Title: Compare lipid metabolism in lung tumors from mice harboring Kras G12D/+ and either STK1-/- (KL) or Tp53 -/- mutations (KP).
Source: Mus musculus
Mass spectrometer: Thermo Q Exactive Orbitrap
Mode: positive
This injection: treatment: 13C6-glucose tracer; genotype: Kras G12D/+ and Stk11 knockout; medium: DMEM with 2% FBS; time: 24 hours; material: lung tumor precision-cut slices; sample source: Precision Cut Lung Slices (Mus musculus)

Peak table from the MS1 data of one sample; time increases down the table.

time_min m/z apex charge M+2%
11.06 741.576 2.5e6 1 -
11.06 749.603 1.7e6 1 93
11.06 1496.041 1.6e6 1 -
11.06 1474.119 1.4e6 1 -
11.06 750.576 1.4e6 - -
11.06 825.647 1.3e6 - -
11.06 751.579 1.2e6 - -
11.06 733.551 1.2e6 1 108
11.06 1464.080 1.2e6 - -
11.07 1446.026 7.2e6 1 37
11.07 570.566 6.6e6 1 -
11.07 764.623 1.9e6 - -
11.07 1468.098 9.3e5 - -
11.08 574.580 8.4e6 1 -
11.08 578.593 7.6e6 1 -
11.08 1081.698 7.3e6 1 21
11.08 748.548 6.7e6 1 -
11.08 756.596 4.5e6 1 98
11.08 580.600 4.3e6 1 -
11.08 558.526 3.7e6 - -
11.08 559.530 3.5e6 - -
11.08 840.575 3.0e6 1 -
11.08 752.583 2.7e6 1 -
11.08 737.564 2.0e6 - -
11.08 738.567 1.9e6 - -
11.08 1560.057 1.8e6 1 58
11.08 696.474 1.7e6 - -
11.08 745.559 1.6e6 - -
11.08 753.616 1.3e6 1 68
11.08 736.560 1.3e6 - -
11.08 808.547 1.0e6 - -
11.08 749.572 1.0e6 - -
11.08 719.531 9.8e5 - -
11.08 1456.051 9.3e5 - -
11.08 755.593 2.6e6 - -
11.08 768.637 2.5e6 1 -
11.08 765.627 1.6e6 - -
11.08 747.596 1.3e6 1 -
11.08 767.633 1.3e6 - -
11.08 776.550 1.1e6 - -
11.08 826.558 1.1e6 - -
11.09 857.584 4.6e6 1 16
11.09 805.536 3.2e6 - -
11.09 823.547 2.1e6 1 -
11.09 776.578 2.0e6 - -
11.09 852.574 1.6e6 1 -
11.09 792.575 1.2e6 1 -
11.09 588.534 1.2e6 - -
11.09 636.459 1.1e6 - -
11.09 772.650 1.1e6 - -
11.10 589.518 6.2e6 1 -
11.10 840.557 5.2e6 1 -
11.10 1065.704 4.5e6 1 26
11.10 739.526 3.2e6 - -
11.10 772.548 3.0e6 1 -
11.10 778.558 2.9e6 1 -
11.10 757.537 2.5e6 1 -
11.10 736.511 2.4e6 1 -
11.10 787.528 2.3e6 1 -
11.10 786.527 2.2e6 - -
11.10 798.564 2.1e6 - -
11.10 512.503 1.6e6 - -
11.10 1424.065 1.6e6 1 -
11.10 895.569 1.6e6 1 -
11.10 761.532 1.5e6 - -
11.10 793.548 1.5e6 - -
11.10 635.539 1.4e6 1 -
11.10 649.401 1.3e6 - -
11.10 792.544 1.1e6 - -
11.10 715.604 1.1e6 - -
11.11 802.537 4.6e6 1 19
11.11 709.608 1.9e6 - -
11.11 723.540 1.6e6 - -
11.11 802.558 1.5e6 1 -
11.11 850.592 1.1e6 - -
11.11 732.552 1.1e6 - -
11.11 792.516 1.0e6 - -
11.12 1033.733 4.3e6 1 24
11.12 769.548 2.5e6 1 -
11.12 711.592 2.3e6 1 80
11.12 709.584 1.8e6 - -
11.12 707.578 1.1e6 - -
11.13 716.521 6.6e6 1 11
11.13 1427.032 5.8e6 1 52
11.13 1472.041 4.1e6 1 39
11.13 888.594 1.7e6 1 -
11.13 1479.061 1.6e6 1 -
11.13 1436.061 1.4e6 - -
11.13 736.584 1.0e6 - -
11.14 1450.083 2.3e6 1 47
11.14 765.585 2.1e6 - -
11.14 585.545 1.8e6 - -
11.14 1586.073 1.5e6 1 47
11.14 1620.092 1.2e6 1 -
11.14 1438.066 9.7e5 - -
11.14 788.632 9.3e5 - -
11.14 602.602 9.3e5 - -
11.15 755.553 9.2e6 1 19
11.15 588.555 6.7e6 - -
11.15 594.575 6.4e6 1 -
